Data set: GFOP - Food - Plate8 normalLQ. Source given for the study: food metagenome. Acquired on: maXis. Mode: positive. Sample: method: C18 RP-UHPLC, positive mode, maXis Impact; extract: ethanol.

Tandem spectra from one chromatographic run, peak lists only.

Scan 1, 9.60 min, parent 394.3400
124.9997	9
184.0727	100
185.0752	7
236.2370	9
250.2483	5
264.2677	41
265.2717	13

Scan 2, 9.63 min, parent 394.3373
86.0968	6
124.9988	15
184.0724	100
185.0774	5
212.2327	10
236.2373	10
250.2552	8
264.2685	71
265.2723	7
340.3581	5

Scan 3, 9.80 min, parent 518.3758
200.2357	2
214.2570	2
249.0671	4
258.2784	7
259.2800	2
305.1302	27
306.1368	4
361.1936	100
362.1953	27
363.1984	2
417.2560	47
418.2620	16
420.2699	2
473.3195	19
474.3223	8

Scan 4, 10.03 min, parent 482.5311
200.2378	11
212.2387	8
228.2278	6
230.2485	12
240.2685	44
241.2736	14
242.2831	5
258.2778	6
436.5010	4
480.5509	100
482.5283	4

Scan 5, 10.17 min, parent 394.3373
86.0946	4
184.0725	100
185.0748	8
200.2323	4
201.2427	4
214.2552	6
236.2371	30
250.2566	4
264.2673	38
265.2736	7

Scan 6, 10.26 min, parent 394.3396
124.9982	11
184.0713	100
185.0755	9
200.2364	8
201.2420	4
212.2395	5
214.2531	5
236.2375	28
250.2502	5
264.2677	46
265.2716	10

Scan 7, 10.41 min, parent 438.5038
200.2373	12
214.2537	3
240.2706	7
241.2726	3
438.5026	100

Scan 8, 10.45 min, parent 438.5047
186.2157	3
200.2352	11
201.2407	3
214.2485	3
230.2506	2
240.2671	7
438.5035	100

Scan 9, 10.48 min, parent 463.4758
200.2338	6
214.2530	100
215.2580	15
228.2690	4
230.2483	12
231.2494	5
242.2849	31
270.3196	7

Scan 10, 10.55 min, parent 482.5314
58.0688	4
198.1819	2
200.1957	2
200.2356	4
212.2380	4
226.2172	5
228.2301	3
230.2495	5
240.2684	36
241.2710	8
242.2789	5
258.2769	6
282.2812	4
283.2815	4
286.1424	2
480.4184	3
480.4634	2
480.5483	100

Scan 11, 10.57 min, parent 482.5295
200.2362	6
201.2416	3
212.2370	7
213.2424	3
214.2519	5
228.2635	3
230.2486	11
240.2672	59
241.2715	13
242.2780	3
256.2635	4
258.2786	4
268.2986	4
480.4543	5
480.5506	100
482.5297	6

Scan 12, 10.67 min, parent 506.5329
142.9398	8
200.2357	27
214.2538	18
230.2483	9
242.2822	7
256.2614	9
464.5167	5
506.5296	100

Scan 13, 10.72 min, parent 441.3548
200.2359	12
230.2487	18
231.2554	6
240.2711	18
422.4719	6
438.5037	100
439.5092	47
441.3550	98

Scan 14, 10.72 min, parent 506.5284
200.2377	15
214.2515	11
258.2743	6
339.1591	7
506.5289	100

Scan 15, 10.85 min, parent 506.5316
200.2379	9
201.2411	4
214.2552	7
230.2477	4
242.2872	3
503.3796	3
506.5304	100

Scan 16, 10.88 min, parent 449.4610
58.0680	11
200.2340	8
212.2386	72
214.2517	92
215.2600	12
240.2679	100
242.2500	6
242.2810	5
270.2801	5
434.4714	5
447.2940	12

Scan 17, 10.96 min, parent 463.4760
71.0848	3
85.1013	3
200.2380	9
214.2527	100
215.2565	21
228.2643	5
230.2471	14
231.2519	15
242.2839	15
243.2854	3
270.3150	5

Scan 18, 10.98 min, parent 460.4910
200.2371	5
212.2351	3
214.2520	38
215.2546	2
230.2478	100
231.2511	14
232.2507	2
258.2841	2

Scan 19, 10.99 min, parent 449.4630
58.0659	10
200.2381	13
212.2379	50
214.2532	100
215.2556	16
240.2681	75
242.2770	5
270.2766	4
434.4693	7
447.2928	13

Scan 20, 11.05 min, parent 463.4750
71.0866	3
200.2384	9
212.2371	3
214.2144	3
214.2531	100
215.2561	17
228.2724	5
230.2470	26
231.2488	28
242.2838	17
243.2838	3
270.2653	3
270.3162	4
461.4910	4

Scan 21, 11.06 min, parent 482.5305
200.2379	9
212.2354	11
214.2491	8
215.2560	4
230.2490	18
240.2680	47
241.2727	12
242.2809	5
258.2803	15
268.3003	3
480.5512	100

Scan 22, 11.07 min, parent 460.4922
200.2390	3
212.2366	2
214.2524	25
215.2579	2
230.1848	1
230.2476	100
231.2498	13
232.2570	2
242.2749	2
258.2791	1
458.4700	1

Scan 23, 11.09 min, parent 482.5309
200.2369	9
212.2371	10
214.2517	5
230.2474	25
240.2693	53
241.2714	14
242.2836	9
258.2780	21
268.2978	8
480.5505	100

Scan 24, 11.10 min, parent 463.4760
200.2378	10
214.2515	100
215.2534	11
230.2472	43
231.2498	25
232.2537	4
242.2827	10
270.3084	5

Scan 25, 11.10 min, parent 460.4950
200.2361	3
212.2379	3
214.2526	25
215.2560	2
230.2474	100
231.2509	13
232.2520	2
242.2814	1
258.2791	1

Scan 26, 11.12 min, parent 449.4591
58.0665	5
70.0656	3
83.0857	8
97.1011	5
111.1175	3
200.2371	8
212.2345	49
214.2149	13
214.2524	100
215.2538	16
224.2394	3
228.2318	8
238.2524	9
240.2666	60
242.2477	23
242.2806	5
252.2672	7
266.2816	14
268.3009	5
270.2792	25
271.2870	3
280.3018	5
284.2945	3
294.3138	5
308.3258	4
434.4273	3
434.4752	40
435.4735	9
447.2935	6

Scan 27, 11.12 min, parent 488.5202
200.2375	15
201.2408	6
214.2517	14
230.1884	2
230.2464	85
231.2492	12
242.2805	7
258.2780	100
259.2810	11
452.4856	2
485.3806	12
486.3874	8

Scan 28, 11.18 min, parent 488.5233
200.2377	15
212.2384	3
214.2523	12
215.2567	2
230.2472	100
231.2524	15
240.2647	2
242.2834	8
258.2788	93
259.2792	14
452.4833	3
485.3830	12
486.3838	6

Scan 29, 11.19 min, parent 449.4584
58.0662	5
83.0851	6
97.1022	8
200.2388	11
212.2373	47
214.2179	20
214.2524	100
215.2570	12
224.2368	6
228.2299	3
238.2498	7
240.2679	54
241.2759	4
242.2482	25
252.2691	8
256.3001	3
266.2805	12
268.2997	6
270.2791	13
280.2991	5
284.2958	3
294.3179	8
308.3286	7
322.3503	4
434.4720	43
435.4782	8
447.2941	13

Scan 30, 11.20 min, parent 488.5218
200.2375	14
201.2381	4
212.2368	2
214.2526	6
230.2472	100
231.2512	13
242.2806	9
258.2787	92
259.2838	17
260.2848	2
485.3799	11
486.3815	6

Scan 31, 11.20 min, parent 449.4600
58.0695	7
97.1012	4
200.2358	15
212.2375	43
214.2198	17
214.2531	100
215.2549	15
216.2508	4
224.2429	5
238.2500	4
240.2692	73
242.2465	34
243.2546	5
252.2682	11
256.2653	4
266.2838	22
268.2812	4
268.3020	8
270.2769	21
280.3006	12
294.3159	8
298.3073	5
308.3343	9
434.4729	55
435.4771	8
447.2874	19

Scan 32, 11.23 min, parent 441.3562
200.2372	9
230.2496	24
240.2692	4
438.5007	23
439.5045	14
441.3554	100

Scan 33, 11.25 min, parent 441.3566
200.2378	8
201.2411	4
214.2523	4
230.2481	27
240.2682	6
438.5052	19
439.5076	13
441.3549	100

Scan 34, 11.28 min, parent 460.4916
200.2349	2
212.2361	3
214.2517	10
215.2557	2
230.2475	100
231.2500	15
232.2519	1

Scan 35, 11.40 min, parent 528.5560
200.2374	25
201.2434	5
214.2217	4
214.2531	43
215.2567	8
242.2818	7
270.3156	4
360.3695	4
528.5493	100

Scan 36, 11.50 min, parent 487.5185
200.2368	13
201.2407	2
212.2351	4
214.2550	5
228.2720	2
230.2479	98
231.2510	15
232.2556	1
240.2664	3
242.2834	3
258.2791	100
259.2815	22
485.3817	12

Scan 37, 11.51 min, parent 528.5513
200.2353	27
201.2414	5
214.2526	53
242.2850	5
528.5516	100

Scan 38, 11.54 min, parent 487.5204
200.2382	8
201.2386	2
212.2361	3
214.2527	4
230.2468	88
231.2516	16
232.2519	1
240.2672	5
242.2845	4
258.2789	100
259.2833	22
286.1456	1
485.3815	10

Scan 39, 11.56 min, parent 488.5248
200.2378	6
214.2526	4
230.2473	85
231.2507	13
232.2507	1
240.2696	3
242.2803	3
258.2789	100
259.2827	17
260.2859	1
485.3836	3
486.3835	2

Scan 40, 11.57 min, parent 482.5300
58.0665	6
200.2374	10
212.2393	11
214.2522	6
226.2522	2
228.2697	3
230.2466	42
240.2675	64
241.2718	15
242.2821	6
258.2783	40
268.2978	4
480.5504	100
